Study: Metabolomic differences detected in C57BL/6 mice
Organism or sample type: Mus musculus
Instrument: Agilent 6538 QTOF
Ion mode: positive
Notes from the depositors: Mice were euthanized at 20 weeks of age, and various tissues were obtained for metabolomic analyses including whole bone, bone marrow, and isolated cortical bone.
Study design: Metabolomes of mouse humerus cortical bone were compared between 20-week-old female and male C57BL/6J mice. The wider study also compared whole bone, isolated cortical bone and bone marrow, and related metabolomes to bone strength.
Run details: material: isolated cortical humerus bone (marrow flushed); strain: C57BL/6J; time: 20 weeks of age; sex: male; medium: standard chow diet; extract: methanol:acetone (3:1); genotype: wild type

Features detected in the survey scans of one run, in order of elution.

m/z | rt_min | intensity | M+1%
339.022 | 2.84 | 7.5e3 | 16
539.052 | 2.84 | 5.7e3 | 37
581.128 | 2.84 | 4.9e3 | 35
361.005 | 2.84 | 4.6e3 | -
428.990 | 2.84 | 4.5e3 | -
160.127 | 2.84 | 3.8e3 | -
521.188 | 2.84 | 2.9e3 | -
619.078 | 2.84 | 2.9e3 | -
561.033 | 2.84 | 2.4e3 | -
548.337 | 2.84 | 2.1e3 | -
555.027 | 2.84 | 2.1e3 | -
444.969 | 2.84 | 2.1e3 | -
517.004 | 2.84 | 2.0e3 | -
497.044 | 2.84 | 1.9e3 | -
697.007 | 2.84 | 1.9e3 | -
1051.601 | 2.84 | 1.7e3 | 77
331.204 | 2.84 | 1.5e3 | -
1082.618 | 2.84 | 1.4e3 | -
935.571 | 2.84 | 1.2e3 | -
407.014 | 2.86 | 7.0e3 | -
527.815 | 2.86 | 5.4e3 | -
649.291 | 2.86 | 3.2e3 | -
521.323 | 2.86 | 3.0e3 | -
534.821 | 2.86 | 2.6e3 | -
607.040 | 2.86 | 2.5e3 | -
540.854 | 2.86 | 2.3e3 | -
553.807 | 2.86 | 2.0e3 | -
671.094 | 2.86 | 1.6e3 | -
366.330 | 2.86 | 1.6e3 | -
951.541 | 2.86 | 1.6e3 | -
101.058 | 2.86 | 1.4e3 | -
377.146 | 2.89 | 8.3e3 | -
168.951 | 2.89 | 7.4e3 | -
1037.588 | 2.89 | 6.5e3 | 60
521.315 | 2.89 | 3.7e3 | -
260.066 | 2.89 | 3.7e3 | -
126.089 | 2.89 | 3.7e3 | -
517.843 | 2.89 | 3.0e3 | 69
332.953 | 2.89 | 2.9e3 | -
324.241 | 2.89 | 2.8e3 | -
487.269 | 2.89 | 2.2e3 | -
273.046 | 2.89 | 2.2e3 | -
493.043 | 2.89 | 1.9e3 | -
598.893 | 2.89 | 1.8e3 | -
1023.618 | 2.89 | 1.6e3 | -
475.799 | 2.89 | 1.6e3 | -
184.925 | 2.89 | 1.5e3 | -
526.330 | 2.89 | 1.3e3 | -
505.219 | 2.91 | 9.4e3 | -
139.104 | 2.91 | 8.9e3 | -
459.211 | 2.91 | 8.6e3 | -
347.138 | 2.91 | 4.6e3 | -
434.279 | 2.91 | 3.7e3 | -
603.318 | 2.91 | 3.4e3 | 59
514.280 | 2.91 | 3.4e3 | 62
332.325 | 2.91 | 3.3e3 | -
595.332 | 2.91 | 3.2e3 | 79
540.345 | 2.91 | 3.0e3 | -
213.144 | 2.91 | 2.6e3 | -
381.033 | 2.91 | 2.5e3 | -
190.932 | 2.91 | 2.3e3 | -
584.991 | 2.91 | 2.1e3 | -
556.298 | 2.91 | 1.9e3 | -
606.372 | 2.91 | 1.8e3 | 78
369.252 | 2.91 | 1.2e3 | -
338.958 | 2.93 | 8.0e3 | -
335.108 | 2.93 | 7.1e3 | -
312.322 | 2.93 | 5.2e3 | 34
399.124 | 2.93 | 3.8e3 | -
560.794 | 2.93 | 3.6e3 | -
358.176 | 2.93 | 3.4e3 | -
569.359 | 2.93 | 2.9e3 | -
973.617 | 2.93 | 2.9e3 | -
989.586 | 2.93 | 2.4e3 | 65
536.794 | 2.93 | 2.0e3 | -
496.323 | 2.93 | 1.9e3 | -
116.988 | 2.93 | 1.5e3 | -
495.270 | 2.93 | 1.5e3 | -
532.981 | 2.93 | 1.4e3 | -
627.308 | 2.95 | 7.5e3 | 37
284.290 | 2.95 | 7.2e3 | -
147.087 | 2.95 | 6.5e3 | -
340.355 | 2.95 | 5.3e3 | -
282.277 | 2.95 | 3.5e3 | -
268.257 | 2.95 | 3.5e3 | -
477.226 | 2.95 | 2.8e3 | -
354.938 | 2.95 | 2.7e3 | -
495.123 | 2.95 | 2.0e3 | -
625.828 | 2.95 | 1.5e3 | -
305.148 | 2.98 | 8.3e3 | -
371.159 | 2.98 | 6.8e3 | -
358.222 | 2.98 | 4.0e3 | -
344.164 | 2.98 | 2.9e3 | -
361.983 | 2.98 | 2.5e3 | -
262.129 | 2.98 | 2.0e3 | -
242.277 | 2.98 | 2.0e3 | -
517.107 | 2.98 | 1.9e3 | -
589.314 | 2.98 | 1.8e3 | -
455.047 | 2.98 | 1.8e3 | -
511.264 | 2.98 | 1.8e3 | -
